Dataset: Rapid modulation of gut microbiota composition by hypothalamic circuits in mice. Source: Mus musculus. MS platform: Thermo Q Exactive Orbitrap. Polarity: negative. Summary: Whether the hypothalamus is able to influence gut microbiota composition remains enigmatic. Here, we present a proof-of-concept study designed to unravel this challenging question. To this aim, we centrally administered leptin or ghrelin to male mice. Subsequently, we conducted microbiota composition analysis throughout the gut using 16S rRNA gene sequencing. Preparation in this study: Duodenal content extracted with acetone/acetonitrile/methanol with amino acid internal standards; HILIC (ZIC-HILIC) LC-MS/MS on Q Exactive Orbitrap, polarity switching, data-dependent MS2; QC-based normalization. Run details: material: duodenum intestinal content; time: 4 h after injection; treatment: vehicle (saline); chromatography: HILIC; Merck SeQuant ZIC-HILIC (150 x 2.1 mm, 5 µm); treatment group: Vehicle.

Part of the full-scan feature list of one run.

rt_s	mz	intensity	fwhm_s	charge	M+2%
557	301.9823	6.3e5	13	-	-
557	125.9476	5.7e5	16	-	-
557	217.0194	5.3e5	13	-	-
557	303.9795	5.1e5	13	-	-
557	250.9762	5.0e5	16	-	-
557	460.9919	4.6e5	13	-	-
557	217.0217	4.4e5	13	-	-
557	464.9861	3.7e5	13	-	-
557	246.9824	3.7e5	16	-	-
557	80.9782	3.3e5	13	-	-
557	199.9711	3.2e5	16	-	-
557	515.9917	3.1e5	13	-	-
557	91.9674	2.8e5	16	-	-
557	466.9827	2.8e5	13	-	-
557	299.9853	2.7e5	23	-	-
557	409.9857	2.6e5	13	-	-
557	354.9853	2.3e5	13	-	-
557	134.8960	2.2e5	42	-	-
557	517.9885	2.0e5	13	-	-
557	305.9766	2.0e5	13	-	-
557	127.9447	2.0e5	23	-	-
557	110.9182	1.5e5	23	-	-
557	252.9734	1.5e5	13	-	-
557	80.9953	1.3e5	26	-	-
557	407.9885	1.3e5	13	-	-
557	458.9953	1.1e5	13	-	-
557	202.9526	7.5e4	32	-	-
557	82.9925	5.9e4	16	-	-
560	71.0139	3.7e5	13	-	-
560	84.9766	1.5e5	19	-	-
560	355.9837	1.4e5	13	-	-
560	389.2465	1.4e5	39	-	-
560	302.0660	6.2e4	16	-	-
563	352.1646	8.7e5	13	-	-
563	317.0645	7.4e5	16	-	-
563	197.0230	3.8e5	29	-	-
563	319.0616	2.2e5	16	-	-
563	295.1061	2.0e5	19	-	-
563	92.9287	1.7e5	23	-	-
563	399.2252	1.7e5	23	-	-
563	160.8361	1.7e5	39	-	-
563	350.1487	1.5e5	29	-	-
563	207.8372	1.4e5	58	-	-
563	181.0151	1.4e5	10	-	-
563	205.0360	1.3e5	77	-	-
563	94.9259	1.2e5	42	-	-
563	80.9808	6.9e4	26	-	-
563	138.8613	6.1e4	35	-	-
566	302.1720	9.6e5	16	-	-
566	338.1490	7.9e5	29	-	-
566	432.1922	6.7e5	10	-	-
566	223.0860	6.4e5	13	-	-
566	201.8028	6.1e5	42	-	-
566	423.2017	4.7e5	16	-	-
566	193.8162	2.8e5	26	-	-
566	258.8186	2.5e5	16	-	-
566	228.9991	2.5e5	16	-	-
566	253.8268	2.4e5	29	-	-
566	256.8219	2.4e5	29	-	-
566	200.9553	2.2e5	39	-	-
566	225.0830	2.2e5	10	-	-
566	340.1459	2.1e5	32	-	-
566	162.8342	2.1e5	23	-	-
566	219.8457	2.0e5	32	-	-
566	221.8430	2.0e5	16	-	-
566	162.8332	1.9e5	26	-	-
566	182.9973	1.6e5	16	-	-
566	348.1591	1.5e5	13	-	-
566	453.2117	1.5e5	32	-	-
566	261.8129	1.4e5	39	-	-
566	212.9992	1.4e5	65	-	-
566	327.0937	1.4e5	19	-	-
566	177.9139	1.1e5	35	-	-
566	296.9815	9.4e4	32	-	-
566	84.9912	9.4e4	67	-	-
570	187.8618	7.7e5	35	-	-
570	299.0983	7.6e5	13	-	-
570	221.9033	6.4e5	29	-	-
570	134.8664	5.2e5	106	-	-
570	208.9865	4.2e5	62	-	-
570	444.2462	3.9e5	23	1	-
570	361.0907	2.8e5	16	-	-
570	267.1113	2.0e5	16	-	-
570	223.9005	1.8e5	35	-	-
570	271.9901	1.3e5	26	-	-
570	363.0881	1.3e5	16	-	-
570	425.1985	9.5e4	16	-	-
570	389.1840	9.1e4	29	-	-
570	180.9005	8.0e4	55	-	-
570	144.9246	4.7e4	26	-	-
573	189.8589	5.0e5	35	-	-
573	86.0001	4.4e5	39	-	-
573	541.2980	3.8e5	10	-	-
573	387.2251	3.5e5	16	-	-
573	415.2197	3.2e5	23	-	-
573	135.9722	2.6e5	29	-	-
573	221.0671	1.9e5	55	-	-
573	494.2379	1.9e5	19	-	-
573	199.0200	1.7e5	32	-	-
573	88.9886	9.2e4	70	-	-
573	328.1882	9.0e4	16	-	-
573	162.9835	8.6e4	29	-	-
573	100.0048	6.6e4	60	-	-
576	128.9343	8.7e5	80	-	-
576	316.1514	8.4e5	16	1	-
576	145.0154	7.5e5	23	-	-
576	208.9352	7.2e5	13	-	-
576	130.9585	6.2e5	23	-	-
576	498.2923	5.6e5	10	-	-
576	82.9546	5.1e5	32	-	-
576	68.9958	4.9e5	51	-	-
576	87.0094	4.7e5	81	-	-
576	414.2358	4.6e5	13	-	-
576	71.0139	4.2e5	16	-	-
576	401.2043	3.2e5	19	-	-
576	91.0272	3.2e5	42	-	-
576	210.9321	3.0e5	13	-	-
576	450.2119	2.7e5	13	-	-
576	458.2617	2.6e5	26	1	-
576	132.9557	2.5e5	16	-	-
576	445.2302	2.5e5	13	-	-
576	355.1987	2.4e5	26	-	-
576	169.0516	2.1e5	35	-	-
576	480.2230	2.1e5	19	-	-
576	191.0205	2.1e5	42	-	-
576	84.9517	1.7e5	38	-	-
576	130.9312	1.6e5	42	-	-
576	185.0230	1.6e5	58	-	-
576	170.8717	1.3e5	16	-	-
576	102.9578	1.2e5	57	-	-
576	361.1553	1.2e5	29	-	-
576	209.9350	1.0e5	35	-	-
576	228.0102	8.0e4	16	-	-
576	124.0416	6.8e4	23	-	-
576	84.0096	6.1e4	73	-	-
576	119.0247	5.3e4	67	-	-
579	116.0730	8.8e5	13	-	-
579	254.0154	8.2e5	19	-	-
579	429.2354	4.4e5	16	-	-
579	459.2457	3.8e5	23	-	-
579	642.3481	3.8e5	16	-	-
579	385.2094	3.4e5	35	1	-
579	344.1833	3.0e5	13	-	-
579	403.2200	3.0e5	10	-	-
579	439.1966	1.9e5	10	-	-
579	248.9218	1.7e5	19	-	-
579	472.2409	1.5e5	16	-	-
579	230.9985	1.4e5	141	-	-
579	205.8405	1.4e5	52	-	-
579	194.1041	9.9e4	38	-	-
579	246.1177	9.7e4	29	-	-
579	229.0061	9.5e4	42	-	-
579	486.2563	9.3e4	55	-	-
579	125.8740	8.6e4	35	-	-
579	72.9932	7.4e4	122	-	-
579	352.1282	6.6e4	13	-	-
579	116.9085	6.4e4	29	-	-
579	118.9053	5.5e4	19	-	-
582	357.2144	5.8e5	16	-	-
582	334.1441	5.0e5	19	-	-
582	488.2717	4.8e5	10	-	-
582	314.1719	4.5e5	13	-	-
582	294.1228	3.4e5	23	-	-
582	370.1210	2.8e5	16	-	-
582	512.2683	2.2e5	29	-	-
582	393.1910	2.2e5	16	-	-
582	395.1701	2.0e5	13	-	-
582	296.1195	1.1e5	16	-	-
582	178.9782	9.7e4	32	-	-
582	91.9906	8.0e4	75	-	-
586	253.0961	5.6e5	13	-	-
586	219.0813	5.5e5	22	-	-
586	463.1862	4.0e5	13	-	-
586	456.2455	2.5e5	19	-	-
586	136.8644	2.4e5	106	-	-
586	83.0255	2.0e5	48	-	-
586	470.2612	1.9e5	19	-	-
586	80.9656	1.8e5	16	-	-
586	595.2435	1.7e5	16	-	-
586	277.1193	1.2e5	23	-	-
586	545.2929	8.1e4	19	-	-
586	141.9868	5.2e4	51	-	-
589	101.0253	9.6e5	19	-	-
589	278.1143	7.0e5	13	-	-
589	313.0533	3.9e5	19	-	-
589	387.1885	2.8e5	13	-	-
589	292.1300	2.6e5	13	-	-
589	502.2506	1.6e5	19	-	-
589	304.1301	1.4e5	16	-	-
589	474.2566	7.4e4	32	-	-
592	397.1827	5.7e5	10	-	-
592	269.0874	5.3e5	13	-	-
592	293.0487	4.5e5	13	-	-
592	557.1337	4.4e5	13	-	-
592	585.2885	4.3e5	13	-	-
592	236.9712	4.3e5	16	-	-
592	85.0300	4.0e5	13	-	-
592	125.0257	3.6e5	13	-	-
592	415.2190	3.4e5	16	-	-
592	90.9808	2.8e5	19	-	-
592	499.2886	2.0e5	29	-	-
592	341.1829	2.0e5	29	-	-
592	263.0171	1.6e5	13	-	-
592	285.0826	1.6e5	22	-	-
592	500.2720	1.4e5	19	-	-
592	486.2353	1.2e5	48	-	-
592	342.1672	9.0e4	26	-	-
592	171.0785	5.4e4	39	-	-
592	83.0142	4.8e4	48	-	-
595	329.1831	8.4e5	16	1	-
595	394.1620	6.7e5	16	-	-
595	332.1827	5.5e5	16	-	-
595	386.2040	3.9e5	16	-	-
595	359.1937	2.9e5	48	-	-
595	430.2308	2.7e5	16	-	-
595	426.2354	2.3e5	13	-	-
595	417.2353	1.9e5	16	-	-
595	417.1994	1.8e5	9	-	-
595	358.1178	1.4e5	22	-	-
595	135.0197	1.1e5	54	-	-
595	237.0255	9.9e4	38	-	-
595	91.9910	9.2e4	79	-	-
595	303.1753	7.9e4	35	-	-
595	462.2025	7.3e4	22	-	-
598	365.1596	2.9e5	16	-	-
598	517.2405	1.6e5	13	-	-
598	391.1655	1.2e5	19	-	-
598	412.2203	1.1e5	25	-	-
598	368.1599	1.0e5	19	-	-
602	154.0466	9.6e5	9	-	-
602	251.1038	7.8e5	9	-	-
602	596.3413	2.6e5	9	-	-
602	146.9397	7.7e4	44	-	-
602	374.2130	6.3e4	19	-	-
605	245.9842	9.8e5	25	-	-
605	182.0467	6.0e5	13	-	-
605	249.0914	3.4e5	13	-	-
605	201.8028	3.4e5	9	-	-
605	409.1857	2.6e5	16	-	-
605	190.9294	1.9e5	67	-	-
605	179.0678	1.9e5	13	-	-
605	360.1779	1.9e5	22	1	-
605	296.9816	1.4e5	16	-	-
605	340.1461	1.0e5	16	-	-
605	501.2671	1.0e5	22	-	-
605	188.0936	7.1e4	35	-	-
605	327.2542	7.0e4	35	-	-
605	114.0209	5.9e4	19	-	-
605	90.9866	5.5e4	44	-	-
605	310.9319	5.1e4	13	-	-
605	94.9726	4.1e4	28	-	-
608	351.1439	9.7e5	13	-	-
608	324.1332	3.4e5	41	-	-
608	353.1410	2.9e5	13	-	-
608	273.0201	2.4e5	35	-	-
608	346.1624	1.9e5	28	-	-
608	172.0989	1.7e5	44	-	-
608	300.1564	1.6e5	19	-	-
608	103.0048	1.5e5	80	-	-
608	390.8703	1.4e5	38	-	-
608	471.2570	9.5e4	19	-	-
608	138.0209	9.4e4	86	-	-
608	370.0755	4.3e4	19	-	-
608	193.0723	4.3e4	28	-	-
608	138.8613	4.2e4	32	-	-
611	195.0517	8.0e5	35	-	-
611	115.0050	7.0e5	73	-	-
611	378.1630	5.0e5	9	-	-
611	352.1507	3.9e5	13	-	-
611	403.2199	3.9e5	13	-	-
611	400.2202	3.2e5	13	-	-
611	487.2519	3.1e5	9	-	-
611	327.0934	2.5e5	13	-	-
611	147.0310	2.5e5	51	-	-
611	472.2412	2.4e5	13	-	-
611	280.1068	2.2e5	10	-	-
611	439.1969	2.2e5	13	-	-
611	558.2901	1.7e5	16	-	-
611	129.0400	1.6e5	54	-	-
611	236.0779	1.4e5	22	-	-
611	381.1540	1.2e5	25	-	-
611	78.9192	9.7e4	28	-	-
611	126.0321	9.3e4	115	-	-
611	431.2152	8.9e4	32	-	-
611	80.9172	8.7e4	25	-	-
611	163.0623	8.5e4	41	-	-
611	175.9427	8.3e4	28	-	-
611	185.9482	7.2e4	25	-	-
611	173.0829	7.1e4	47	-	-
611	139.0049	6.6e4	41	-	-
611	199.0384	6.3e4	38	-	-
611	150.0499	6.3e4	25	-	-
611	159.0786	4.8e4	35	-	-
611	299.2591	4.3e4	44	-	-
614	244.1303	7.7e5	16	-	-
614	239.0775	7.0e5	44	1	-
614	164.9872	4.8e5	13	-	-
614	197.0674	4.3e5	47	-	-
614	86.0001	3.6e5	44	-	-
614	187.8617	3.4e5	22	-	-
614	114.0573	3.4e5	54	-	-
614	151.0623	3.4e5	47	-	-
614	372.1889	2.8e5	13	-	-
614	189.8588	2.6e5	16	-	-
614	158.8477	2.2e5	22	-	-
614	435.1889	1.7e5	22	-	-
614	325.2385	1.2e5	47	-	-
614	159.0310	9.6e4	73	-	-
614	231.9200	9.2e4	28	-	-
614	320.1286	9.1e4	19	-	-
614	245.9473	8.4e4	67	-	-
614	132.9555	7.2e4	22	-	-
614	357.1043	6.8e4	16	-	-
614	124.0164	4.2e4	28	-	-
614	116.9085	4.1e4	22	-	-
614	171.0673	3.7e4	41	-	-
617	255.8221	8.5e5	28	-	-
617	257.8192	8.4e5	28	-	-
617	254.0154	6.9e5	22	-	-
617	256.0284	5.4e5	13	-	-
617	332.1254	4.3e5	16	-	-
617	174.0569	4.2e5	13	-	-
617	82.9546	2.9e5	32	-	-
617	221.9032	2.7e5	28	-	-
617	248.9220	2.7e5	28	-	-
617	179.0359	1.7e5	47	-	-
617	138.9718	1.7e5	13	-	-
617	158.0833	1.3e5	57	-	-
617	190.0552	1.3e5	57	-	-
617	189.0414	1.1e5	38	-	-
617	137.0256	8.6e4	57	-	-
617	159.0674	8.0e4	76	-	-
617	183.0054	7.7e4	35	-	-
617	210.9321	7.5e4	16	-	-
617	129.9376	7.4e4	70	-	-
617	115.0413	7.3e4	67	-	-
617	237.0619	7.1e4	64	-	-
617	238.0206	6.9e4	35	-	-
617	142.9451	6.2e4	44	-	-
617	408.8810	6.0e4	35	-	-
617	157.9772	5.7e4	25	-	-
617	173.0575	5.6e4	92	-	-
617	158.0469	5.1e4	44	-	-
617	84.9436	3.6e4	35	-	-
620	236.9714	7.1e5	16	-	-
620	229.9375	5.8e5	35	-	-
620	98.9499	4.9e5	22	-	-
620	219.0150	4.7e5	60	-	-
620	389.2042	3.9e5	22	1	-
620	345.1781	3.3e5	25	-	-
620	99.0096	3.2e5	28	-	-
620	249.9423	3.2e5	32	-	-
620	112.9891	3.1e5	25	-	-
620	267.9525	3.0e5	32	1	-
620	146.0470	2.3e5	47	-	-
620	203.9373	2.3e5	35	-	-
620	513.2673	2.2e5	25	-	-
620	425.1809	2.2e5	22	-	-
620	186.9346	2.0e5	32	-	-
620	100.9470	1.7e5	19	-	-
620	351.1528	1.5e5	16	-	-
620	236.0052	1.5e5	28	-	-
620	222.0270	1.5e5	44	-	-
620	145.0518	1.3e5	83	-	-
620	223.0463	1.3e5	60	-	-
620	188.9428	1.3e5	28	-	-
620	227.0776	1.2e5	51	-	-
620	326.1303	1.2e5	25	-	-
620	96.9611	1.2e5	25	-	-
620	302.0730	1.1e5	19	-	-
620	157.9323	1.1e5	35	-	-
620	295.2278	1.0e5	102	-	-
620	427.1777	9.7e4	16	-	-
620	103.0410	9.7e4	111	-	-
620	200.0936	9.0e4	44	-	-
620	235.9538	8.1e4	19	-	-
620	116.9298	8.1e4	28	-	-
620	467.3012	6.8e4	127	-	-
620	131.0725	6.8e4	83	-	-
620	289.0675	6.2e4	38	-	-
620	153.0316	4.9e4	25	-	-
620	126.0210	4.8e4	60	-	-
620	283.2642	4.6e4	25	-	-
620	226.0130	4.3e4	28	-	-
620	127.0050	4.2e4	44	-	-
620	141.0206	3.6e4	28	-	-
620	162.0241	3.6e4	38	-	-
624	444.2099	5.3e5	13	-	-
624	120.0137	5.1e5	16	-	-
624	318.1671	4.9e5	22	1	-
624	411.1654	4.1e5	9	-	-
624	303.2328	2.9e5	101	1	-
624	354.1439	2.4e5	16	-	-
624	124.9563	2.2e5	22	-	-
624	144.9246	1.9e5	19	-	-
624	187.0985	1.7e5	44	-	-
624	371.1940	1.7e5	22	-	-
624	573.2679	1.5e5	13	-	-
624	327.2332	1.1e5	108	-	-
624	281.2485	1.1e5	41	-	-
